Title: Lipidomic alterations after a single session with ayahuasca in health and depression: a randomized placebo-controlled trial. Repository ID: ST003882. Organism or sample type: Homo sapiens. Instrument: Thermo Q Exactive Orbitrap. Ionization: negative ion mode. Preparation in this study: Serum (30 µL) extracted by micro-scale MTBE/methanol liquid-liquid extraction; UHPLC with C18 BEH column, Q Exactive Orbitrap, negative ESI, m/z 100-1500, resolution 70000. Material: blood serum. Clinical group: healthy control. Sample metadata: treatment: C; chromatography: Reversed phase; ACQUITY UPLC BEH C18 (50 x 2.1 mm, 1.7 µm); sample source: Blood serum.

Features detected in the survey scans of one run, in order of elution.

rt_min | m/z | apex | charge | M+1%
10.07 | 331.1762 | 1.5e5 | - | -
10.07 | 407.2648 | 1.3e5 | - | -
10.08 | 146.0247 | 2.0e5 | - | -
10.08 | 287.9114 | 1.4e5 | - | -
10.08 | 531.2837 | 1.3e5 | - | -
10.08 | 545.0144 | 1.1e5 | - | -
10.09 | 100.9336 | 1.8e5 | - | -
10.09 | 285.2707 | 1.4e5 | - | -
10.10 | 287.0446 | 2.7e5 | - | -
10.10 | 202.9968 | 1.8e5 | - | -
10.10 | 301.0107 | 1.5e5 | - | -
10.10 | 413.2196 | 1.5e5 | - | -
10.10 | 173.1181 | 1.3e5 | - | -
10.12 | 137.0274 | 4.4e5 | - | -
10.12 | 640.2656 | 2.6e5 | - | -
10.12 | 225.1133 | 2.0e5 | - | -
10.12 | 271.2282 | 1.8e5 | - | -
10.12 | 241.1444 | 1.8e5 | - | -
10.12 | 229.1079 | 1.8e5 | - | -
10.12 | 294.1791 | 1.4e5 | - | -
10.13 | 389.0765 | 3.2e5 | - | -
10.13 | 141.0112 | 2.9e5 | - | -
10.13 | 681.3016 | 2.0e5 | - | -
10.13 | 301.1658 | 1.9e5 | - | -
10.13 | 285.2072 | 1.7e5 | - | -
10.13 | 637.3056 | 1.6e5 | - | -
10.13 | 209.0042 | 1.6e5 | - | -
10.13 | 509.3158 | 1.5e5 | - | -
10.13 | 285.1344 | 1.4e5 | - | -
10.14 | 375.1660 | 2.1e5 | - | -
10.14 | 227.1290 | 2.0e5 | - | -
10.14 | 403.1970 | 1.8e5 | - | -
10.14 | 305.1607 | 1.4e5 | - | -
10.15 | 767.2860 | 2.2e5 | - | -
10.15 | 259.1188 | 2.0e5 | - | -
10.15 | 127.0400 | 2.0e5 | - | -
10.15 | 922.5777 | 1.8e5 | - | -
10.15 | 471.2809 | 1.8e5 | - | -
10.15 | 141.0618 | 1.3e5 | - | -
10.15 | 465.5764 | 1.2e5 | - | -
10.16 | 561.3261 | 4.0e5 | - | -
10.16 | 486.3093 | 2.4e5 | - | -
10.16 | 283.1915 | 1.8e5 | - | -
10.16 | 829.2842 | 1.6e5 | - | -
10.16 | 354.0141 | 1.5e5 | - | -
10.16 | 267.2329 | 1.3e5 | - | -
10.18 | 447.3336 | 4.2e5 | - | -
10.18 | 318.0366 | 3.7e5 | - | -
10.18 | 239.1288 | 2.2e5 | - | -
10.18 | 215.1288 | 1.6e5 | - | -
10.18 | 229.1443 | 1.5e5 | - | -
10.19 | 510.3551 | 3.6e5 | - | -
10.19 | 621.5823 | 2.9e5 | - | -
10.19 | 228.0453 | 2.7e5 | - | -
10.19 | 473.2810 | 1.9e5 | - | -
10.19 | 361.1867 | 1.6e5 | - | -
10.19 | 341.1962 | 1.6e5 | - | -
10.19 | 483.0018 | 1.4e5 | - | -
10.19 | 690.5601 | 1.3e5 | - | -
10.20 | 216.9888 | 1.8e5 | - | -
10.20 | 255.9607 | 1.4e5 | - | -
10.20 | 255.1238 | 1.2e5 | - | -
10.21 | 665.6092 | 2.5e5 | - | -
10.21 | 431.2284 | 2.2e5 | - | -
10.22 | 368.3615 | 2.7e5 | - | -
10.22 | 156.9984 | 2.1e5 | - | -
10.22 | 239.0959 | 1.6e5 | - | -
10.23 | 501.4166 | 4.0e5 | - | -
10.23 | 228.2049 | 2.2e5 | - | -
10.23 | 416.9753 | 2.0e5 | - | -
10.23 | 733.5660 | 2.0e5 | - | -
10.23 | 563.2835 | 2.0e5 | - | -
10.23 | 445.2435 | 1.6e5 | - | -
10.23 | 825.3078 | 1.6e5 | - | -
10.23 | 215.0101 | 1.4e5 | - | -
10.25 | 264.1605 | 2.4e5 | - | -
10.25 | 243.1237 | 2.0e5 | - | -
10.25 | 275.1504 | 1.4e5 | - | -
10.26 | 141.0111 | 3.6e5 | - | -
10.26 | 213.0256 | 3.5e5 | - | -
10.26 | 299.1496 | 3.0e5 | - | -
10.26 | 389.1817 | 2.1e5 | - | -
10.26 | 168.0196 | 2.0e5 | - | -
10.26 | 562.2887 | 1.8e5 | - | -
10.26 | 465.0417 | 1.6e5 | - | -
10.27 | 301.1292 | 1.7e5 | - | -
10.27 | 537.0151 | 1.6e5 | - | -
10.27 | 178.1238 | 1.3e5 | - | -
10.28 | 423.4209 | 4.6e5 | - | -
10.28 | 401.2181 | 2.3e5 | - | -
10.28 | 449.0980 | 2.2e5 | - | -
10.28 | 537.2919 | 1.9e5 | - | -
10.29 | 355.0107 | 3.8e5 | - | -
10.29 | 676.2925 | 3.7e5 | - | -
10.29 | 409.4049 | 3.1e5 | - | -
10.29 | 300.0809 | 2.9e5 | - | -
10.29 | 437.0254 | 2.6e5 | - | -
10.31 | 363.0423 | 2.1e5 | - | -
10.31 | 224.9929 | 1.8e5 | - | -
10.31 | 173.0819 | 1.7e5 | - | -
10.32 | 331.1763 | 2.2e5 | - | -
10.32 | 377.0037 | 1.8e5 | - | -
10.32 | 407.2652 | 1.6e5 | - | -
10.33 | 437.2762 | 2.9e5 | - | -
10.33 | 407.2831 | 2.4e5 | - | -
10.33 | 507.4782 | 2.2e5 | - | -
10.33 | 468.8368 | 2.0e5 | - | -
10.33 | 389.2903 | 1.6e5 | - | -
10.34 | 200.9451 | 2.8e5 | - | -
10.34 | 393.2677 | 2.7e5 | - | -
10.34 | 403.1971 | 2.2e5 | - | -
10.34 | 141.0615 | 2.0e5 | - | -
10.34 | 360.8789 | 1.8e5 | - | -
10.35 | 156.9441 | 3.4e5 | - | -
10.35 | 297.0080 | 2.1e5 | - | -
10.37 | 242.1761 | 2.1e5 | - | -
10.37 | 201.0768 | 2.0e5 | - | -
10.37 | 271.1190 | 2.0e5 | - | -
10.37 | 431.0297 | 1.9e5 | - | -
10.38 | 141.0112 | 4.6e5 | - | -
10.38 | 252.9787 | 2.3e5 | - | -
10.38 | 187.0976 | 1.7e5 | - | -
10.39 | 973.7837 | 3.6e5 | - | -
10.39 | 372.8863 | 3.3e5 | - | -
10.39 | 314.8734 | 2.9e5 | - | -
10.39 | 332.8840 | 2.7e5 | - | -
10.39 | 689.3097 | 2.6e5 | - | -
10.39 | 512.8558 | 2.4e5 | - | -
10.39 | 391.3163 | 2.1e5 | - | -
10.39 | 354.9257 | 1.9e5 | - | -
10.39 | 141.0242 | 1.9e5 | - | -
10.39 | 178.9430 | 1.8e5 | - | -
10.40 | 353.9295 | 4.2e5 | - | -
10.40 | 156.9984 | 2.1e5 | - | -
10.41 | 304.9644 | 3.2e5 | - | -
10.41 | 769.3161 | 3.1e5 | - | -
10.41 | 819.3126 | 3.1e5 | - | -
10.41 | 254.9065 | 2.5e5 | - | -
10.41 | 661.6137 | 2.4e5 | - | -
10.41 | 209.9690 | 1.6e5 | - | -
10.42 | 616.2712 | 4.4e5 | 1 | 49
10.42 | 255.9488 | 4.1e5 | - | -
10.42 | 765.3408 | 3.9e5 | - | -
10.42 | 338.9135 | 3.6e5 | - | -
10.42 | 294.8884 | 3.5e5 | - | -
10.42 | 744.2960 | 3.4e5 | - | -
10.42 | 402.0000 | 2.5e5 | - | -
10.42 | 625.2326 | 2.2e5 | - | -
10.42 | 562.2876 | 2.0e5 | - | -
10.43 | 661.3474 | 4.2e5 | - | -
10.43 | 235.9536 | 2.8e5 | - | -
10.43 | 478.9856 | 2.5e5 | - | -
10.43 | 415.2336 | 2.5e5 | - | -
10.43 | 224.9929 | 2.3e5 | - | -
10.43 | 828.2818 | 2.1e5 | - | -
10.45 | 315.9274 | 4.0e5 | - | -
10.45 | 445.2575 | 3.9e5 | - | -
10.45 | 561.4516 | 3.4e5 | - | -
10.45 | 334.9930 | 3.1e5 | - | -
10.45 | 216.9889 | 2.8e5 | - | -
10.45 | 328.8846 | 2.4e5 | - | -
10.45 | 925.6295 | 2.4e5 | - | -
10.45 | 287.9116 | 2.4e5 | - | -
10.45 | 465.5753 | 2.1e5 | - | -
10.46 | 526.3309 | 4.4e5 | - | -
10.46 | 375.2935 | 3.2e5 | - | -
10.46 | 369.3011 | 2.8e5 | - | -
10.46 | 548.3141 | 2.6e5 | - | -
10.47 | 768.3155 | 4.3e5 | - | -
10.47 | 711.3430 | 4.3e5 | - | -
10.47 | 663.6294 | 3.8e5 | - | -
10.47 | 572.8764 | 3.8e5 | - | -
10.47 | 412.9504 | 3.6e5 | - | -
10.47 | 312.8991 | 3.5e5 | - | -
10.47 | 684.5977 | 3.5e5 | - | -
10.47 | 695.6298 | 2.9e5 | - | -
10.47 | 300.9122 | 2.8e5 | - | -
10.47 | 500.9162 | 2.4e5 | - | -
10.47 | 313.9309 | 2.4e5 | - | -
10.47 | 382.9152 | 2.3e5 | - | -
10.48 | 802.2655 | 4.6e5 | - | -
10.48 | 183.0330 | 3.6e5 | - | -
10.48 | 661.5260 | 3.0e5 | - | -
10.48 | 314.9804 | 2.8e5 | - | -
10.48 | 268.9015 | 2.6e5 | - | -
10.48 | 431.2284 | 2.5e5 | - | -
10.48 | 341.1963 | 2.2e5 | - | -
10.50 | 209.0043 | 4.1e5 | - | -
10.50 | 603.2515 | 4.1e5 | - | -
10.50 | 442.9798 | 3.6e5 | - | -
10.50 | 290.8835 | 3.5e5 | - | -
10.50 | 354.9255 | 2.9e5 | - | -
10.50 | 150.0018 | 2.5e5 | - | -
10.50 | 418.9547 | 2.3e5 | - | -
10.50 | 397.9313 | 2.2e5 | - | -
10.50 | 569.3552 | 2.1e5 | - | -
10.50 | 926.6312 | 2.0e5 | - | -
10.51 | 302.9990 | 4.1e5 | - | -
10.51 | 242.2207 | 3.6e5 | - | -
10.51 | 598.3506 | 3.4e5 | - | -
